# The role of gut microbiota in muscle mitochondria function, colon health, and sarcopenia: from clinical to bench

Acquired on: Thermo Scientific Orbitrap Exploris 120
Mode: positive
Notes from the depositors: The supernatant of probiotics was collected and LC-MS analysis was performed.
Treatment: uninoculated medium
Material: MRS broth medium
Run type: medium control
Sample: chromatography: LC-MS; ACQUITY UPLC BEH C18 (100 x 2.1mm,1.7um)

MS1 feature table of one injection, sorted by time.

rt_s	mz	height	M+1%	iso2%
31	807.6	6.1e6	-	-
31	379.2	5.6e6	-	-
31	761.8	5.1e6	-	-
31	744.5	4.7e6	-	-
31	778.5	4.3e6	-	-
31	701.2	3.0e6	-	-
31	757.9	2.7e6	-	-
31	723.5	2.5e6	-	-
31	728.8	2.5e6	-	-
31	1063.2	2.4e6	-	-
31	758.2	1.9e6	-	-
31	390.7	1.9e6	-	-
31	177.1	1.5e6	-	-
32	865.3	6.7e6	63	-
32	776.9	5.0e6	-	-
32	730.2	4.9e6	-	-
32	740.4	4.6e6	-	-
32	1041.2	2.9e6	-	-
32	133.1	2.5e6	-	-
32	1100.8	2.3e6	-	-
32	743.5	2.2e6	-	-
32	772.5	2.2e6	-	-
32	1084.7	1.8e6	-	-
32	753.2	7.8e6	-	-
32	1157.3	7.1e6	-	-
32	866.0	6.4e6	-	-
32	880.3	6.3e6	-	-
32	125.1	5.7e6	-	-
32	769.2	4.7e6	-	-
32	261.1	3.0e6	-	-
32	857.3	2.7e6	-	-
32	107.1	1.9e6	-	-
32	1085.2	1.8e6	-	-
33	768.2	5.9e6	-	-
33	768.9	5.9e6	-	-
33	744.8	4.8e6	-	-
33	822.6	3.1e6	-	-
33	423.8	2.2e6	-	-
33	86.1	2.1e6	-	-
33	131.1	2.1e6	-	-
